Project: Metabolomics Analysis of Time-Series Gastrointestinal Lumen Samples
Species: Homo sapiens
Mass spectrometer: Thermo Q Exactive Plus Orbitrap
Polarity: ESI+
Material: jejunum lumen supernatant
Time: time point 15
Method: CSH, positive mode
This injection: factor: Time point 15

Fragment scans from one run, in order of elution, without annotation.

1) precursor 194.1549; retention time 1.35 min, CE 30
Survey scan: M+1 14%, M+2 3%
<peaks>
[98.060, 1]
[135.044, 6]
[194.155, 100]
</peaks>

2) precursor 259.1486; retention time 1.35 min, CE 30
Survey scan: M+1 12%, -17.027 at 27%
<peaks>
[94.740, 16]
[145.993, 16]
[146.245, 18]
[197.879, 100]
</peaks>

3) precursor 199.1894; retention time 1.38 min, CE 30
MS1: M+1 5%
<peaks>
[74.097, 1]
[100.076, 1]
[199.189, 100]
</peaks>

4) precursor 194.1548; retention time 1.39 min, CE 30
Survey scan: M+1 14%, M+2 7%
<peaks>
[98.060, 1]
[135.045, 6]
[194.155, 100]
</peaks>

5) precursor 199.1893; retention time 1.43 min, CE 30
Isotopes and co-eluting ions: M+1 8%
<peaks>
[74.097, 1]
[199.189, 100]
</peaks>

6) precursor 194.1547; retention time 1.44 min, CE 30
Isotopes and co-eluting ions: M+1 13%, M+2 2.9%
<peaks>
[98.060, 1]
[135.045, 6]
[194.155, 100]
</peaks>

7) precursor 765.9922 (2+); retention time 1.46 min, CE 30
<peaks>
[86.097, 10]
[104.107, 100]
[146.982, 15]
[459.250, 80]
[460.251, 9]
[518.324, 80]
[519.328, 8]
[1013.652, 8]
</peaks>

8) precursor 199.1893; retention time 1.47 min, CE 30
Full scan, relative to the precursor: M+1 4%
<peaks>
[74.097, 1]
[83.086, 1]
[197.230, 1]
[199.189, 100]
</peaks>

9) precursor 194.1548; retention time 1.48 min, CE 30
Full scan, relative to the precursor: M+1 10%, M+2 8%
<peaks>
[98.060, 1]
[135.045, 6]
[194.155, 100]
</peaks>

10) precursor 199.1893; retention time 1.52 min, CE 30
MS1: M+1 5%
<peaks>
[74.097, 1]
[83.086, 1]
[115.076, 1]
[199.189, 100]
</peaks>

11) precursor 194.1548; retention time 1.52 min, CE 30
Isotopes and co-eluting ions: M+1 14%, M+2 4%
<peaks>
[98.060, 1]
[135.045, 6]
[194.155, 100]
</peaks>

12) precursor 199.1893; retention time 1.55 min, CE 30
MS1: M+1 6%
<peaks>
[74.097, 1]
[196.784, 1]
[199.189, 100]
</peaks>

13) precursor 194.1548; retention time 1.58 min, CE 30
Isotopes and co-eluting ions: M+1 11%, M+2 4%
<peaks>
[98.060, 1]
[135.045, 6]
[194.155, 100]
</peaks>

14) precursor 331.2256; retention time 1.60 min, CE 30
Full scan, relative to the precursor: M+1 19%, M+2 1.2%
<peaks>
[331.225, 100]
</peaks>

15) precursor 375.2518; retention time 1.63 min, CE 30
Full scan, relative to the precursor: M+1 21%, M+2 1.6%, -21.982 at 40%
<peaks>
[249.111, 1]
[375.252, 100]
</peaks>

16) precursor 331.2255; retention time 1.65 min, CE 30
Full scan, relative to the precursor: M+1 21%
<peaks>
[331.133, 1]
[331.226, 100]
</peaks>

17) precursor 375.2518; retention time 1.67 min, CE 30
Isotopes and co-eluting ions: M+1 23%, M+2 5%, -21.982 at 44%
<peaks>
[375.142, 1]
[375.252, 100]
</peaks>

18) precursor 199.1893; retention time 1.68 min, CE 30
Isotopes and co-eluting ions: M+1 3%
<peaks>
[74.097, 1]
[199.189, 100]
</peaks>

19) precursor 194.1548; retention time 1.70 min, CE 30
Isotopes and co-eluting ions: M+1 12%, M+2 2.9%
<peaks>
[98.060, 1]
[135.045, 6]
[194.155, 100]
</peaks>

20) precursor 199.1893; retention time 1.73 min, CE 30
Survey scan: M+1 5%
<peaks>
[74.097, 1]
[199.189, 100]
</peaks>

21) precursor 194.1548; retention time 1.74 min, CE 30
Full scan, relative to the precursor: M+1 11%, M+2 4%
<peaks>
[98.060, 1]
[135.045, 6]
[194.155, 100]
</peaks>

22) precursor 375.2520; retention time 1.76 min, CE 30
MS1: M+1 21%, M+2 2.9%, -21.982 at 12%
<peaks>
[93.809, 1]
[375.252, 100]
</peaks>

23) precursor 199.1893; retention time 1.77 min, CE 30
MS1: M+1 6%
<peaks>
[74.097, 1]
[199.189, 100]
</peaks>

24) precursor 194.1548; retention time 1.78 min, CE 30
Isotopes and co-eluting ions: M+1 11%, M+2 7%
<peaks>
[98.060, 1]
[135.044, 5]
[194.155, 100]
</peaks>

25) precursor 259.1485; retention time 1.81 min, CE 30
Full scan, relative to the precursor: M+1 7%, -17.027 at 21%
<peaks>
[76.805, 61]
[92.628, 57]
[93.395, 61]
[106.294, 53]
[201.767, 100]
</peaks>

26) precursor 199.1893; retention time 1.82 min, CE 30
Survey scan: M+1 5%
<peaks>
[74.097, 1]
[199.189, 100]
</peaks>

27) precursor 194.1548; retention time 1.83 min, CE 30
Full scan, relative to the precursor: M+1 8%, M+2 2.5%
<peaks>
[98.060, 1]
[135.045, 6]
[194.155, 100]
</peaks>

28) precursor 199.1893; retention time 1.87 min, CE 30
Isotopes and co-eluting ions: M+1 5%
<peaks>
[74.097, 1]
[83.086, 1]
[199.189, 100]
</peaks>

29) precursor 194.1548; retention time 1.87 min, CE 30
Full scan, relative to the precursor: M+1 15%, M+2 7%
<peaks>
[98.060, 1]
[135.045, 5]
[194.155, 100]
</peaks>

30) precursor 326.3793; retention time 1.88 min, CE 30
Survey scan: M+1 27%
<peaks>
[186.222, 4]
[326.379, 100]
</peaks>

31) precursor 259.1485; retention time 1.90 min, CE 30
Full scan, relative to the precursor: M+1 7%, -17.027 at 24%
<peaks>
[80.885, 100]
[96.906, 98]
[100.069, 86]
</peaks>

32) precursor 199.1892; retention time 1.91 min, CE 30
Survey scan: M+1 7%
<peaks>
[74.097, 1]
[199.189, 100]
</peaks>

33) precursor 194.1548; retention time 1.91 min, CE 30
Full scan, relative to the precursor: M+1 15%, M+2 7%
<peaks>
[98.060, 1]
[135.045, 6]
[194.155, 100]
</peaks>

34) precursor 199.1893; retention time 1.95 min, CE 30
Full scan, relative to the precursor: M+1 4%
<peaks>
[74.097, 1]
[199.189, 100]
</peaks>

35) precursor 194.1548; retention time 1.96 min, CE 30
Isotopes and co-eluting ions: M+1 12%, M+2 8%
<peaks>
[98.060, 1]
[135.045, 5]
[194.155, 100]
</peaks>

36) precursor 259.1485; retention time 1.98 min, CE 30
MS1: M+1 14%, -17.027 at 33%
<peaks>
[124.469, 73]
[130.634, 77]
[144.213, 90]
[204.926, 100]
[235.407, 85]
</peaks>

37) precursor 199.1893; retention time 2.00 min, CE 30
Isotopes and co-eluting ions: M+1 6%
<peaks>
[74.097, 1]
[199.189, 100]
</peaks>

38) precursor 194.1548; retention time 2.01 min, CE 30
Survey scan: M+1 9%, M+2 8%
<peaks>
[98.060, 1]
[135.044, 6]
[194.155, 100]
</peaks>

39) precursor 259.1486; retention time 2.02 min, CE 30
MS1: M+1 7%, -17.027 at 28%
<peaks>
[76.284, 78]
[111.272, 81]
[116.571, 78]
[153.164, 85]
[189.561, 100]
[195.008, 80]
[220.536, 95]
</peaks>

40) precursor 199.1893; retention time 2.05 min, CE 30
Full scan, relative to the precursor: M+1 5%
<peaks>
[74.097, 1]
[199.189, 100]
</peaks>

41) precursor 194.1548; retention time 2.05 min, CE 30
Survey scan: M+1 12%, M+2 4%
<peaks>
[135.044, 6]
[194.155, 100]
</peaks>

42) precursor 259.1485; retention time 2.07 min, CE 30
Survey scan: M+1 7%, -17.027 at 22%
<peaks>
[80.948, 100]
[169.072, 88]
[241.968, 89]
</peaks>

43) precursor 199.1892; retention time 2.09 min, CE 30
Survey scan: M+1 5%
<peaks>
[74.097, 1]
[199.189, 100]
</peaks>

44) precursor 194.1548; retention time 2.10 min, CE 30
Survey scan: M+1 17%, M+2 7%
<peaks>
[98.060, 1]
[135.044, 6]
[194.155, 100]
</peaks>

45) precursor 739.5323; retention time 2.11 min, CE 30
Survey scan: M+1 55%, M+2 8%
<peaks>
[184.875, 1]
[248.987, 1]
[304.187, 1]
[403.262, 1]
[739.533, 100]
</peaks>

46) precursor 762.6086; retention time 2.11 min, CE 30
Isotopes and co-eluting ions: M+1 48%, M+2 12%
<peaks>
[156.963, 100]
</peaks>

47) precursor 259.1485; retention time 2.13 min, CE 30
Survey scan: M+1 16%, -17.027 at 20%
<peaks>
[73.198, 85]
[100.433, 75]
[110.529, 95]
[128.560, 94]
[133.758, 100]
[137.254, 95]
[190.068, 83]
[202.579, 85]
</peaks>

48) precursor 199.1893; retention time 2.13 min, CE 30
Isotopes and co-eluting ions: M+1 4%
<peaks>
[74.097, 1]
[100.076, 1]
[199.189, 100]
</peaks>

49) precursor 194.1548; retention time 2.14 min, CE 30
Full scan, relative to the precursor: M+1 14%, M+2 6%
<peaks>
[98.060, 1]
[135.045, 5]
[194.155, 100]
</peaks>

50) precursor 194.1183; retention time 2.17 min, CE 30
<peaks>
[98.060, 5]
[135.044, 42]
[194.121, 100]
</peaks>

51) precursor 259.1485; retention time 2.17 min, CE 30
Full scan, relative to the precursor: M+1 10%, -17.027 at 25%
<peaks>
[127.992, 68]
[174.038, 68]
[201.100, 100]
[205.945, 68]
</peaks>

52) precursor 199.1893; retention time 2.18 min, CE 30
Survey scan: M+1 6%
<peaks>
[74.097, 1]
[199.189, 100]
</peaks>

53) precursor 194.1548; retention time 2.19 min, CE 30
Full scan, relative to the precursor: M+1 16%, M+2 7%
<peaks>
[98.060, 1]
[135.045, 6]
[194.155, 100]
</peaks>

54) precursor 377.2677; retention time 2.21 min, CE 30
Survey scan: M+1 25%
<peaks>
[377.156, 1]
[377.268, 100]
</peaks>

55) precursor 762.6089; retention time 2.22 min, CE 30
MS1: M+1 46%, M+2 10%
<peaks>
[95.063, 40]
[199.765, 67]
[223.250, 54]
[295.298, 43]
[325.211, 100]
[326.216, 77]
[426.248, 52]
</peaks>

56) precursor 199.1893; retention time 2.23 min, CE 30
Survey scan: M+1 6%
<peaks>
[74.097, 1]
[100.076, 1]
[199.189, 100]
</peaks>

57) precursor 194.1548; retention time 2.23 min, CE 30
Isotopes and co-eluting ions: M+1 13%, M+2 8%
<peaks>
[98.060, 1]
[135.045, 5]
[194.155, 100]
</peaks>

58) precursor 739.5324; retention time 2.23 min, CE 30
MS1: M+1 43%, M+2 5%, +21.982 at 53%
<peaks>
[75.079, 1]
[104.017, 1]
[109.931, 1]
[175.997, 1]
[184.876, 1]
[403.267, 1]
[437.055, 1]
[477.302, 1]
[653.433, 1]
[739.533, 100]
</peaks>

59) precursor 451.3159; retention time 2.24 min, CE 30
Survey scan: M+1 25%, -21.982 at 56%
<peaks>
[92.944, 1]
[94.992, 1]
[156.182, 1]
[278.822, 1]
[280.891, 1]
[304.182, 4]
[451.316, 100]
</peaks>

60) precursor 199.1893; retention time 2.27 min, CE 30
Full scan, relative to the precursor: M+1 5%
<peaks>
[74.097, 1]
[199.189, 100]
</peaks>

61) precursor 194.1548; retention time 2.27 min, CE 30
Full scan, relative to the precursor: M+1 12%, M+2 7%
<peaks>
[98.060, 1]
[135.045, 5]
[194.155, 100]
</peaks>

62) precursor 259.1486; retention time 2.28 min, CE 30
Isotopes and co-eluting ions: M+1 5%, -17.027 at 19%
<peaks>
[76.618, 85]
[88.300, 100]
[105.136, 92]
[107.131, 85]
[119.331, 86]
[135.670, 100]
</peaks>

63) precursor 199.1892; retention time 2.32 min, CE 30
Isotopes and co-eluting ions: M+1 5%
<peaks>
[74.097, 1]
[83.086, 1]
[100.076, 1]
[199.189, 100]
</peaks>

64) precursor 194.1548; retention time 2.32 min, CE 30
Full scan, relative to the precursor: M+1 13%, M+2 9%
<peaks>
[98.060, 1]
[135.045, 5]
[194.155, 100]
</peaks>

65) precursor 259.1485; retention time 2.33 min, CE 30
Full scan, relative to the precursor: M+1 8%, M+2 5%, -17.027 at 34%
<peaks>
[75.105, 81]
[103.119, 100]
[219.985, 74]
</peaks>

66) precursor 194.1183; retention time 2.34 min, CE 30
<peaks>
[98.060, 7]
[135.044, 37]
[194.120, 100]
</peaks>

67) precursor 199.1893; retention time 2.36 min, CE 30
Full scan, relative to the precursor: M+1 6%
<peaks>
[74.097, 1]
[83.086, 1]
[199.189, 100]
</peaks>

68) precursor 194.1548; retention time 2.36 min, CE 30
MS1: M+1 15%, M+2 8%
<peaks>
[98.060, 1]
[135.045, 6]
[194.155, 100]
</peaks>

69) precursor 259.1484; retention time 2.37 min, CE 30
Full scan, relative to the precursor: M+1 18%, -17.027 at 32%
<peaks>
[201.095, 100]
[214.154, 57]
</peaks>

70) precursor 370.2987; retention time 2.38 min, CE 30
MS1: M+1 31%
<peaks>
[100.921, 2]
[207.211, 2]
[249.055, 2]
[305.937, 2]
[370.299, 100]
</peaks>

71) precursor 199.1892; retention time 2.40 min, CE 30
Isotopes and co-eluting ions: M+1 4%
<peaks>
[74.097, 1]
[199.189, 100]
</peaks>

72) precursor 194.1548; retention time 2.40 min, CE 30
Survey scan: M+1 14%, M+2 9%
<peaks>
[98.060, 1]
[135.044, 6]
[194.155, 100]
</peaks>

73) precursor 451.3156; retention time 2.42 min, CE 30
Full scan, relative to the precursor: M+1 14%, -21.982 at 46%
<peaks>
[80.948, 3]
[198.079, 5]
[198.098, 5]
[300.805, 3]
[451.315, 100]
</peaks>

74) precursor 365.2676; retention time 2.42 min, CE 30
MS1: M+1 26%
<peaks>
[177.194, 3]
[189.299, 4]
[201.094, 7]
[231.694, 3]
[365.268, 100]
</peaks>

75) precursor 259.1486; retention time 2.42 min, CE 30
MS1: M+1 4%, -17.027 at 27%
<peaks>
[90.700, 65]
[95.584, 55]
[118.418, 57]
[202.361, 100]
</peaks>

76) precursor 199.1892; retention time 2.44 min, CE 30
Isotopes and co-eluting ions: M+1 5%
<peaks>
[74.097, 1]
[199.189, 100]
</peaks>

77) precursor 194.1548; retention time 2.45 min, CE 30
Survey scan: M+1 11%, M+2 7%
<peaks>
[98.060, 1]
[135.045, 6]
[194.155, 100]
</peaks>

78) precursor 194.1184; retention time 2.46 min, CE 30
<peaks>
[98.060, 8]
[135.044, 40]
[194.121, 100]
</peaks>

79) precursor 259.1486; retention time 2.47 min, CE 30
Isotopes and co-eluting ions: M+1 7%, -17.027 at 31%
<peaks>
[72.064, 100]
[95.868, 90]
[100.945, 94]
</peaks>

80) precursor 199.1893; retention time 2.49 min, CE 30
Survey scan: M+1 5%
<peaks>
[74.097, 1]
[83.086, 1]
[100.076, 1]
[199.189, 100]
</peaks>

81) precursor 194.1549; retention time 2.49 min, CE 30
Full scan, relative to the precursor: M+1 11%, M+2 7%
<peaks>
[98.061, 1]
[135.045, 6]
[194.155, 100]
</peaks>

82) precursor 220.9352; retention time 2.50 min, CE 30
<peaks>
[90.977, 100]
</peaks>

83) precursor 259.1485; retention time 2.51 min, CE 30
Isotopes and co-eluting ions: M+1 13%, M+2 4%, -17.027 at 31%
<peaks>
[80.948, 100]
[151.920, 80]
[254.989, 69]
</peaks>

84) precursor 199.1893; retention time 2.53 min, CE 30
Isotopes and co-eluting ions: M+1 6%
<peaks>
[74.097, 1]
[100.075, 1]
[199.189, 100]
</peaks>

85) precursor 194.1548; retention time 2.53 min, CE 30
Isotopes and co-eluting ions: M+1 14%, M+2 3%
<peaks>
[98.060, 1]
[135.044, 5]
[194.155, 100]
</peaks>

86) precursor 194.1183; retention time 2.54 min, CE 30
<peaks>
[98.060, 5]
[135.044, 36]
[194.120, 100]
</peaks>

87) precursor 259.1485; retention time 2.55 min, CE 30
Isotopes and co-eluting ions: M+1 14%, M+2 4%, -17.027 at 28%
<peaks>
[149.097, 63]
[174.792, 64]
[201.079, 67]
[201.096, 100]
</peaks>

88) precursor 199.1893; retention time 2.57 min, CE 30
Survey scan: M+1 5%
<peaks>
[74.096, 1]
[199.189, 100]
</peaks>

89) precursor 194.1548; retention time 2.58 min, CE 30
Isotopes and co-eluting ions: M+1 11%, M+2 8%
<peaks>
[98.060, 1]
[135.044, 5]
[194.155, 100]
</peaks>

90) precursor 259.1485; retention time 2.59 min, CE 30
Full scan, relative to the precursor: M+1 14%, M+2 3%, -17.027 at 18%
<peaks>
[72.538, 64]
[81.360, 72]
[106.188, 72]
[130.743, 70]
[200.991, 100]
[225.719, 77]
[225.971, 96]
</peaks>

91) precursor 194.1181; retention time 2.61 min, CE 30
<peaks>
[98.060, 6]
[135.045, 37]
[194.120, 100]
</peaks>

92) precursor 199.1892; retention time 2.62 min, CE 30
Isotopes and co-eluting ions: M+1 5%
<peaks>
[74.097, 1]
[83.086, 1]
[199.189, 100]
</peaks>

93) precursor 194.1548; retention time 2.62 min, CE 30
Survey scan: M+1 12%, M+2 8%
<peaks>
[135.044, 5]
[194.155, 100]
</peaks>

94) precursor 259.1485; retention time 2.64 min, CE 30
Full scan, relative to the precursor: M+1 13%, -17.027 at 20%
<peaks>
[99.851, 86]
[121.042, 87]
[122.863, 100]
[190.881, 90]
</peaks>

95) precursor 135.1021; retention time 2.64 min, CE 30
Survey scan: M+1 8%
<peaks>
[73.065, 100]
</peaks>

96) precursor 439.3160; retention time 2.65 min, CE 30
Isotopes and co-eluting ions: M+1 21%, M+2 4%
<peaks>
[90.978, 2]
[219.044, 1]
[281.128, 1]
[439.315, 100]
</peaks>

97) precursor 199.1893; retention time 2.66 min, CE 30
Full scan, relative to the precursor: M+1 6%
<peaks>
[74.097, 1]
[100.076, 1]
[199.189, 100]
</peaks>

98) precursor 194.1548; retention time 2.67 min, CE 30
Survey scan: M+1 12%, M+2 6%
<peaks>
[98.060, 1]
[135.045, 5]
[194.155, 100]
</peaks>

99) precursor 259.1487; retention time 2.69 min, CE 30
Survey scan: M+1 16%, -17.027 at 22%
<peaks>
[106.038, 76]
[152.153, 88]
[179.170, 100]
</peaks>

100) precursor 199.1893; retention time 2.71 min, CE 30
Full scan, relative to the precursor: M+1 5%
<peaks>
[74.097, 1]
[84.089, 1]
[100.076, 1]
[199.189, 100]
</peaks>

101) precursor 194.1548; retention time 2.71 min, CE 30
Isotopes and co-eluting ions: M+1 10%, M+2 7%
<peaks>
[98.060, 1]
[135.045, 6]
[194.155, 100]
</peaks>

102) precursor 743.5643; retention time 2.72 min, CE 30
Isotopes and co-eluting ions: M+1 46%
<peaks>
[185.882, 1]
[405.280, 2]
[461.309, 2]
[479.316, 2]
[743.564, 100]
</peaks>

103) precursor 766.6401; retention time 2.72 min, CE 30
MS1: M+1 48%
<peaks>
[294.293, 99]
[304.177, 90]
[531.563, 100]
</peaks>

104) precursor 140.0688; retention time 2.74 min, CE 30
<peaks>
[74.097, 55]
[93.982, 4]
[114.089, 5]
[140.069, 100]
</peaks>

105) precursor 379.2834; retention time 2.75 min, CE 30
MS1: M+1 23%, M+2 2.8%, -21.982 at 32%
<peaks>
[379.283, 100]
</peaks>

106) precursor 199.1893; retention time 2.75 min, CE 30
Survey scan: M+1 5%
<peaks>
[74.097, 1]
[100.076, 1]
[199.189, 100]
</peaks>

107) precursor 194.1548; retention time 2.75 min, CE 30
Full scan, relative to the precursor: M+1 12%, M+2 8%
<peaks>
[98.060, 1]
[104.071, 1]
[135.045, 5]
[194.155, 100]
</peaks>

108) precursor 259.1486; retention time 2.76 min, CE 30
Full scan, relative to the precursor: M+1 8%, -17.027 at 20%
<peaks>
[94.887, 75]
[96.063, 65]
[106.998, 60]
[113.093, 58]
[153.066, 63]
[201.086, 100]
</peaks>

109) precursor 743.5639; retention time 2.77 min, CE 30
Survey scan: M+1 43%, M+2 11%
<peaks>
[185.882, 1]
[185.902, 1]
[405.279, 2]
[461.309, 1]
[479.319, 1]
[743.564, 100]
</peaks>

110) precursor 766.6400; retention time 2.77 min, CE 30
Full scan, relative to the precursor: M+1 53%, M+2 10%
<peaks>
[84.117, 70]
[116.141, 67]
[262.081, 76]
[641.624, 100]
</peaks>

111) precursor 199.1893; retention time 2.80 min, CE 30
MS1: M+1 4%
<peaks>
[74.097, 1]
[199.189, 100]
</peaks>

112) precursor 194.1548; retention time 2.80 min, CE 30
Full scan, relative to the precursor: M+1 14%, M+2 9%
<peaks>
[98.060, 1]
[135.045, 6]
[194.155, 100]
</peaks>

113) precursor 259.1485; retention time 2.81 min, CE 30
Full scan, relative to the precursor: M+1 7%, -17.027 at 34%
<peaks>
[70.004, 41]
[85.673, 44]
[111.416, 39]
[156.471, 51]
[201.084, 100]
</peaks>

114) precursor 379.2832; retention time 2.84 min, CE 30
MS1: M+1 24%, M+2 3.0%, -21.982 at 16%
<peaks>
[379.283, 100]
[379.400, 1]
</peaks>

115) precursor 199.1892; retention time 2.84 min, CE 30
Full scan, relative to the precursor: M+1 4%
<peaks>
[74.097, 1]
[199.189, 100]
</peaks>

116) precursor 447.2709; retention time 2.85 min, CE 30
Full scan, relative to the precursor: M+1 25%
<peaks>
[90.977, 41]
[182.952, 8]
[379.283, 100]
</peaks>

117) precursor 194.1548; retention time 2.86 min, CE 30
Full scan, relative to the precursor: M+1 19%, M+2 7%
<peaks>
[98.060, 1]
[104.071, 1]
[135.044, 4]
[194.155, 100]
</peaks>

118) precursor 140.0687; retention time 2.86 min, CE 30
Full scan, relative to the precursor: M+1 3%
<peaks>
[74.097, 69]
[114.089, 10]
[140.069, 100]
</peaks>
